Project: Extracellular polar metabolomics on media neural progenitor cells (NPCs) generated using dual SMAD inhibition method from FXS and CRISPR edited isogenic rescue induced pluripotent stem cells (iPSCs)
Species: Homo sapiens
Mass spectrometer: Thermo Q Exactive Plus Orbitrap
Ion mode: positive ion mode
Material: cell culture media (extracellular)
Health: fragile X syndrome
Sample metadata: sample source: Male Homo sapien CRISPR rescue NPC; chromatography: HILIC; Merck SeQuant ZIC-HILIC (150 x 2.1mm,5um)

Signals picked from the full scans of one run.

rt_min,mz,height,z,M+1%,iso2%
13.06,158.092,1.6e6,1,8,-
13.06,116.071,1.3e6,1,5,-
13.06,175.112,6.6e5,-,-,-
13.08,175.111,8.8e5,-,-,-
13.15,127.087,4.9e5,-,-,-
13.20,105.102,9.7e6,-,-,-
13.25,74.097,8.3e6,-,-,-
13.25,112.087,3.5e6,1,7,-
13.37,100.112,5.4e5,-,-,-
13.39,88.076,1.1e7,-,-,-
13.39,74.097,7.9e6,-,-,-
13.39,138.102,6.6e5,-,-,-
13.51,74.097,7.9e6,-,-,-
13.51,112.087,2.6e6,-,-,-
13.51,104.071,7.3e5,-,-,-
13.64,105.102,1.1e7,-,-,-
13.66,112.087,2.0e6,-,-,-
13.68,139.018,6.5e5,-,-,-
13.71,104.071,8.1e5,-,-,-
13.73,72.081,1.6e6,-,-,-
13.83,105.102,1.1e7,-,-,-
13.83,141.102,5.2e5,-,-,-
13.88,125.071,9.5e5,-,-,-
13.88,138.102,6.6e5,-,-,-
14.21,105.102,1.1e7,-,-,-
14.21,104.071,8.0e5,-,-,-
14.24,74.097,8.1e6,-,-,-
14.33,139.123,6.7e5,-,-,-
14.43,87.092,1.6e6,-,-,-
14.50,88.076,1.2e7,-,-,-
14.50,105.102,1.1e7,-,-,-
14.53,97.992,5.3e5,-,-,-
14.70,104.071,8.1e5,-,-,-
14.72,136.062,4.4e6,-,-,-
14.74,139.123,6.9e5,-,-,-
14.84,88.076,1.2e7,-,-,-
14.84,105.102,1.1e7,-,-,-
14.87,127.087,6.5e5,-,-,-
14.96,74.097,9.1e6,-,-,-
15.01,74.097,8.7e6,-,-,-
15.11,136.062,4.4e6,-,-,-
15.18,105.102,1.0e7,-,-,-
15.18,104.071,7.6e5,-,-,-
15.28,88.076,1.2e7,-,-,-
15.37,105.102,1.1e7,-,-,-
15.40,87.092,1.5e6,-,-,-
15.47,74.097,9.5e6,-,-,-
15.59,105.102,1.0e7,-,-,-
15.64,90.092,1.1e6,-,-,-
15.81,139.123,7.6e5,-,-,-
15.85,105.102,9.9e6,-,-,-
16.00,105.102,9.5e6,-,-,-
16.05,104.071,8.0e5,-,-,-
16.07,88.076,1.1e7,-,-,-
16.12,105.102,1.0e7,-,-,-
16.14,74.097,1.0e7,-,-,-
16.24,105.102,9.9e6,-,-,-
16.24,87.092,1.7e6,-,-,-
16.31,90.092,1.0e6,-,-,-
16.38,136.062,4.6e6,-,-,-
